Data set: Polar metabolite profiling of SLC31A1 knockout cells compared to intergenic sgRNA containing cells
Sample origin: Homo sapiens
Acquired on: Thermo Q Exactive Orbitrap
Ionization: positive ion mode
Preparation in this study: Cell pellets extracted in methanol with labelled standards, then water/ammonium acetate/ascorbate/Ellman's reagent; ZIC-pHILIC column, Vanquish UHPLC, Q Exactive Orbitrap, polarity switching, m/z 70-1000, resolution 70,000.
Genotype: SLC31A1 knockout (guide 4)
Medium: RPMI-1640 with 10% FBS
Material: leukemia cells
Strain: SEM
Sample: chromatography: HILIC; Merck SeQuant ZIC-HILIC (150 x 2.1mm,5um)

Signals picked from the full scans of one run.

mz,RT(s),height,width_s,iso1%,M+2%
171.113,11,3.8e6,10,-,-
171.113,28,3.7e6,5,-,-
171.113,34,3.8e6,7,-,-
171.113,59,3.9e6,29,-,-
790.559,91,3.4e6,22,43,-
904.589,91,3.4e6,9,49,-
149.023,93,6.2e6,5,9,-
836.612,94,5.2e6,18,46,-
674.285,94,2.9e6,8,29,-
810.598,95,1.8e7,20,47,-
808.583,95,1.7e7,17,51,-
391.284,95,1.3e7,9,25,-
834.599,95,1.0e7,16,50,-
782.567,95,9.3e6,17,50,-
832.583,95,9.1e6,15,61,-
806.568,95,9.0e6,16,54,-
812.613,95,7.3e6,22,52,-
794.603,95,4.0e6,20,54,-
744.552,95,3.6e6,24,49,-
752.556,95,2.9e6,26,-,-
780.551,95,2.7e6,17,48,-
784.582,96,1.0e7,18,50,-
768.550,96,4.4e6,23,48,-
796.618,96,3.9e6,22,-,-
84.508,96,3.5e6,21,-,-
732.552,97,2.8e7,21,-,-
787.602,97,2.5e7,22,-,-
758.567,97,2.0e7,20,47,-
746.567,97,7.2e6,25,-,-
184.073,97,5.9e6,22,8,-
772.582,97,3.9e6,20,44,-
338.341,97,3.3e6,15,24,-
105.033,99,1.7e7,5,-,-
718.572,99,3.9e6,21,51,-
730.537,99,3.4e6,20,45,-
760.582,101,7.3e7,23,46,14
786.598,101,4.9e7,22,-,-
788.613,101,3.5e7,25,48,13
343.153,101,3.3e7,16,22,3
733.556,101,1.3e7,20,63,22
746.604,101,5.9e6,23,49,-
706.536,101,5.8e6,20,44,-
774.597,101,3.6e6,23,47,-
163.075,102,1.2e8,21,11,1
393.285,102,3.1e7,15,20,3
376.259,102,2.0e7,16,23,3
703.573,102,1.7e7,23,44,12
360.180,102,1.2e7,17,19,-
77.038,102,4.0e6,6,12,-
814.629,102,3.9e6,25,55,-
747.571,102,3.3e6,24,33,9
768.587,102,3.0e6,20,-,-
149.053,103,5.1e6,7,8,-
470.068,103,2.9e6,16,29,-
442.037,105,1.9e7,9,18,9
149.060,106,7.3e8,17,11,-
315.122,106,2.0e8,17,20,2
332.149,106,1.2e8,16,19,2
118.065,106,5.0e7,19,9,-
105.033,106,2.4e7,5,8,-
474.009,106,8.7e6,13,17,-
205.159,106,5.6e6,19,20,-
77.038,107,4.9e6,6,-,-
260.164,107,4.7e6,15,18,-
311.185,109,4.9e6,10,22,-
265.180,110,2.9e6,19,-,-
239.128,112,8.8e6,11,15,-
149.066,112,4.8e6,9,-,-
228.196,113,4.5e6,21,17,-
337.104,113,3.1e6,22,-,-
211.096,117,1.3e7,8,10,-
264.078,117,8.3e6,9,14,34
160.043,119,1.7e7,8,6,5
335.106,119,1.6e7,8,18,-
176.071,119,9.7e6,8,11,-
124.087,122,3.4e6,5,-,-
244.191,125,5.1e6,9,15,-
226.180,126,1.4e7,8,13,-
459.067,129,1.7e7,10,25,7
124.087,130,3.8e6,5,-,-
212.164,132,2.5e6,7,11,-
192.159,135,2.1e7,7,9,-
239.149,135,6.8e6,5,12,-
222.032,135,5.7e6,6,11,31
445.052,135,2.6e6,7,24,9
153.102,136,8.4e6,7,8,-
137.071,136,4.9e6,10,9,-
167.081,140,1.3e7,3,-,-
195.123,141,8.3e6,13,9,-
212.095,143,1.7e7,144,7,-
114.091,143,3.7e6,12,7,-
141.066,143,3.6e6,10,7,-
171.113,144,7.6e6,16,-,-
139.087,144,7.4e6,12,7,-
167.081,146,1.1e8,6,10,-
121.076,146,3.0e6,12,4,-
149.071,148,1.1e7,13,9,-
168.065,149,4.6e6,13,9,-
181.026,149,3.6e6,10,6,-
171.113,151,7.9e6,7,-,-
172.133,151,4.1e6,18,10,-
169.097,152,6.4e6,6,-,-
125.071,156,1.7e7,15,7,-
185.092,156,1.2e7,13,9,-
149.060,157,6.5e6,8,-,-
251.102,158,2.6e6,17,13,-
95.060,159,5.5e6,10,6,-
151.096,159,3.9e6,10,7,-
171.113,162,8.5e6,16,-,-
198.076,163,5.7e6,23,10,-
140.034,163,3.3e6,12,6,-
187.060,164,4.2e7,14,9,1
157.097,165,4.2e6,13,8,-
197.092,166,6.5e6,15,9,-
111.055,167,3.0e6,10,6,-
169.097,169,2.7e7,9,8,-
171.076,169,2.4e6,20,8,-
155.081,170,1.3e8,6,6,-
138.055,172,5.8e6,13,7,-
182.092,172,2.6e6,13,-,-
157.061,173,4.2e6,12,8,-
83.060,174,2.4e7,6,4,-
221.056,176,1.0e7,15,11,2
104.071,176,3.0e6,46,-,-
140.071,176,2.8e6,22,-,-
137.071,178,6.1e7,14,7,-
83.060,178,2.2e7,8,4,-
212.055,178,1.5e7,15,11,-
178.097,178,3.6e6,11,9,-
156.079,178,3.4e6,11,9,6
155.081,179,5.0e8,8,8,-
123.055,179,9.4e6,6,-,-
179.081,179,2.6e6,21,11,-
228.086,180,6.0e6,15,12,-
196.060,180,3.8e6,16,11,-
209.092,181,7.7e6,13,11,-
159.076,181,4.7e6,11,8,-
191.081,181,3.4e6,11,10,-
171.113,182,8.0e6,10,-,-
227.102,182,4.0e6,22,14,-
118.086,182,4.0e6,177,-,-
281.113,184,2.6e6,15,18,-
184.060,185,4.4e6,16,-,-
144.982,185,3.4e6,17,-,-
417.020,186,5.3e6,17,20,8
168.065,186,4.3e6,17,9,-
324.064,187,6.5e6,15,14,5
120.066,188,3.4e6,15,-,-
167.081,189,6.6e6,6,-,-
141.066,190,2.4e7,15,7,-
113.071,195,5.6e7,10,6,-
126.055,195,1.5e7,12,7,-
146.081,195,4.5e6,10,6,-
198.076,195,3.3e6,28,-,-
95.060,196,5.9e6,10,5,-
127.087,196,4.1e6,10,-,-
88.076,196,2.7e6,17,6,-
190.097,196,2.6e6,10,10,-
187.071,199,3.6e6,14,10,-
183.077,199,3.1e6,17,9,-
217.071,201,9.6e6,16,12,3
201.087,202,5.6e6,15,8,-
137.071,204,1.8e7,13,7,-
139.087,204,1.4e7,10,8,-
124.087,204,5.5e6,6,8,-
121.076,205,1.0e7,13,6,-
127.039,207,9.4e6,14,-,-
289.091,207,6.0e6,14,13,-
311.073,207,2.7e6,13,11,-
343.130,208,5.9e6,13,18,-
208.081,208,5.5e6,14,7,-
153.066,208,4.9e6,14,-,-
207.074,209,7.2e6,14,6,-
185.092,210,6.4e8,20,9,-
186.089,210,4.4e6,19,-,-
167.081,211,7.1e7,18,9,1
149.071,211,2.4e7,15,9,-
120.068,211,5.0e6,15,7,-
193.078,211,3.8e6,11,13,-
185.101,212,4.1e6,18,-,-
95.060,213,1.7e7,5,-,-
221.092,213,8.3e6,16,12,-
113.074,213,3.0e6,11,-,-
127.087,215,2.8e7,15,7,1
126.055,215,7.4e6,8,-,-
239.102,216,3.5e6,18,14,-
113.067,216,2.4e6,9,-,-
170.081,217,5.7e6,30,12,-
257.113,217,2.9e6,21,13,-
113.071,218,3.9e8,11,6,-
95.060,218,2.1e7,10,6,-
143.081,218,3.3e6,3,-,-
114.068,218,2.9e6,8,8,-
171.076,219,1.2e7,10,-,-
232.154,219,9.9e6,17,11,-
176.092,220,4.2e6,14,9,-
168.065,222,8.0e6,6,-,-
125.071,222,5.6e6,5,-,-
81.045,222,3.9e6,6,6,-
99.055,225,4.2e7,9,5,-
81.045,225,5.1e6,8,5,-
466.907,225,4.0e6,31,19,-
171.076,227,7.3e7,6,-,-
174.076,227,1.7e7,7,9,-
477.950,227,1.5e7,50,20,16
125.071,227,1.3e7,6,7,-
168.065,227,1.1e7,13,9,-
878.875,227,2.7e6,23,-,-
143.081,228,4.8e7,13,7,1
99.055,230,2.5e7,5,-,-
450.933,231,1.3e7,28,18,13
172.080,231,7.1e6,14,8,-
873.920,231,6.4e6,25,38,34
144.065,232,2.9e6,18,8,-
162.076,233,2.2e7,13,7,1
155.045,233,2.7e6,15,-,-
446.980,234,4.2e7,44,-,-
212.055,234,3.7e6,25,11,-
83.060,236,2.4e6,28,-,-
445.977,239,2.3e8,46,-,-
153.066,239,8.9e6,17,8,-
447.973,241,3.0e7,45,16,4
410.940,241,6.2e6,44,-,-
228.087,242,3.9e6,32,12,-
99.055,244,3.7e6,5,-,-
213.087,244,3.7e6,16,-,-
176.092,247,8.4e6,16,9,-
204.087,247,3.5e6,48,-,-
203.055,249,5.7e6,17,10,-
185.044,249,2.9e6,16,10,-
138.055,250,1.9e7,11,8,-
157.097,250,1.5e7,17,8,-
99.055,250,4.2e6,9,-,-
81.045,250,2.9e6,11,6,-
156.065,251,1.4e7,11,8,-
139.050,255,2.5e6,21,7,5
174.076,256,2.0e7,14,7,-
143.075,259,2.9e6,8,-,-
73.076,259,2.7e6,5,-,-
162.076,262,3.5e7,15,7,1
143.081,263,4.7e8,15,7,-
125.071,263,3.3e7,16,-,-
215.103,263,2.4e7,22,10,-
144.079,263,3.5e6,15,6,-
73.076,264,3.1e6,6,-,-
112.087,264,2.6e6,6,-,-
156.065,265,7.1e6,5,-,-
129.066,270,9.2e6,5,-,-
287.123,270,5.1e6,19,13,-
124.087,270,4.1e6,7,7,-
269.113,271,4.8e6,19,13,-
156.065,272,7.6e6,16,-,-
251.102,272,7.4e6,16,14,1
117.085,272,6.0e6,5,-,-
257.077,272,3.9e6,49,-,-
295.109,272,3.1e6,14,15,-
173.092,273,1.2e7,15,9,-
168.065,274,3.6e6,15,-,-
186.076,275,2.3e7,15,9,1
114.066,277,6.6e6,9,5,-
129.066,278,4.3e7,11,6,-
117.085,278,1.0e7,10,-,-
111.055,278,7.7e6,9,6,-
245.113,278,2.5e6,38,12,-
73.076,278,2.5e6,6,-,-
124.087,280,3.5e6,5,-,-
157.061,282,2.9e6,15,8,-
165.066,289,4.2e6,6,-,-
192.087,290,1.8e7,17,7,-
120.081,290,2.6e6,5,-,-
120.066,291,4.3e6,6,-,-
201.087,293,5.5e7,17,9,1
88.076,293,3.6e6,10,4,-
220.118,294,6.4e6,44,10,-
165.066,294,5.3e6,10,10,-
187.108,294,3.0e6,15,10,-
222.097,296,9.5e6,5,-,-
166.086,302,1.2e7,17,10,-
120.081,302,1.0e7,17,9,-
176.113,303,2.9e7,17,-,-
129.105,303,2.6e7,17,-,-
143.082,303,2.6e6,11,-,-
811.974,304,6.7e6,65,-,-
413.994,304,3.4e6,49,-,-
206.102,306,5.4e6,18,10,-
809.976,308,2.9e7,64,-,-
129.066,309,7.4e6,11,6,-
120.066,311,3.3e6,20,-,-
158.118,312,1.9e7,17,-,-
140.107,312,3.7e6,14,10,-
173.092,313,1.9e7,5,-,-
183.076,313,7.7e6,22,10,-
810.979,314,1.1e7,64,-,-
414.005,316,2.1e8,65,18,8
378.968,316,4.2e6,62,-,-
155.081,321,1.4e7,6,-,-
256.093,322,4.1e6,8,10,-
353.116,322,2.4e6,6,19,17
197.092,324,4.3e6,7,10,7
184.060,324,3.1e6,8,12,-
154.050,324,2.7e6,7,7,-
227.103,325,3.8e6,8,11,-
275.076,325,3.2e6,9,12,-
213.087,325,2.6e6,8,-,-
127.050,325,2.4e6,7,-,-
173.092,326,3.5e8,7,8,-
158.118,326,1.9e7,5,-,-
258.097,326,2.7e6,10,13,-
155.081,327,2.5e7,8,7,1
137.071,327,7.1e6,10,9,-
216.087,327,4.0e6,20,12,-
112.039,327,3.7e6,7,-,-
214.071,327,3.5e6,15,13,-
294.154,327,3.3e6,11,15,-
143.081,327,3.2e6,10,-,-
83.060,327,2.6e6,6,-,-
174.090,327,2.5e6,11,-,-
111.055,329,2.8e7,13,6,-
129.066,329,1.6e7,9,6,-
118.086,329,4.2e6,9,-,-
130.050,329,4.0e6,8,5,-
86.060,329,2.8e6,8,6,-
175.071,329,2.7e6,15,8,11
83.060,331,2.6e6,7,-,-
86.096,333,1.4e7,7,-,-
140.107,333,2.5e6,26,-,-
132.102,334,4.4e7,7,7,1
158.118,334,2.6e7,14,8,-
118.086,334,4.2e6,5,-,-
86.060,334,3.4e6,21,-,-
104.071,335,4.8e6,16,5,-
139.119,336,3.2e7,15,-,-
171.076,336,1.4e7,21,7,-
92.110,336,1.0e7,14,-,-
159.076,337,6.3e7,15,7,1
141.066,337,9.2e6,14,8,-
230.113,339,3.0e6,16,10,-
104.071,342,3.6e6,10,-,-
192.087,343,1.8e8,20,8,1
174.076,343,4.4e6,39,-,-
176.092,343,4.1e6,17,-,-
156.066,343,3.8e6,22,-,-
215.055,344,5.3e6,21,10,-
144.066,344,2.8e6,34,-,-
225.087,344,2.4e6,16,10,-
206.102,347,1.2e7,18,9,-
204.123,348,1.4e7,15,10,-
232.081,348,3.9e6,20,10,-
239.139,348,2.5e6,116,-,-
418.961,350,2.9e6,60,-,-
186.076,351,1.7e7,15,8,1
171.076,352,1.2e7,28,-,-
171.113,352,5.9e6,77,-,-
217.118,352,4.4e6,14,11,-
168.066,352,4.2e6,15,10,-
153.066,352,3.1e6,21,8,-
222.097,353,1.6e7,18,9,-
86.096,355,1.2e7,6,-,-
187.071,360,3.1e6,23,9,-
132.102,362,4.3e7,11,6,-
139.119,362,3.6e7,14,0,1
86.096,362,2.1e7,11,5,-
92.110,363,1.4e7,14,-,-
118.086,364,1.2e8,13,6,-
231.097,364,1.8e7,18,10,1
217.082,364,8.7e6,14,9,-
143.081,365,3.5e6,9,-,-
102.055,366,2.5e7,7,-,-
84.044,368,2.6e6,10,-,-
138.076,368,2.4e6,6,-,-
102.055,370,4.4e7,3,-,-
90.055,372,2.4e6,9,-,-
176.092,374,6.2e6,15,11,-
299.123,375,5.6e6,18,15,-
102.055,376,9.0e7,6,-,-
138.076,376,5.8e6,6,-,-
199.108,378,2.5e6,16,-,-
188.071,379,3.4e6,18,14,-
141.066,380,6.2e6,9,-,-
150.058,380,5.5e6,15,6,5
209.092,380,2.5e6,14,13,-
156.072,381,2.0e7,16,-,-
275.123,381,7.6e6,25,13,-
138.049,382,8.6e6,16,-,-
119.082,382,3.8e6,11,-,-
133.032,382,2.7e6,15,6,-
203.103,383,2.0e8,14,9,1
185.092,383,2.3e7,67,9,1
120.066,385,1.0e8,39,0,1
90.055,385,5.8e6,16,-,-
142.098,385,4.6e6,20,-,-
125.071,386,8.1e6,23,-,-
102.055,389,1.6e8,21,5,-
121.069,389,4.5e6,39,-,-
83.060,389,2.6e6,22,-,-
84.044,390,5.9e6,22,-,-
72.044,390,3.8e6,38,5,-
142.069,390,2.6e6,5,-,-
143.082,391,1.4e7,36,8,-
138.076,391,7.5e6,18,-,-
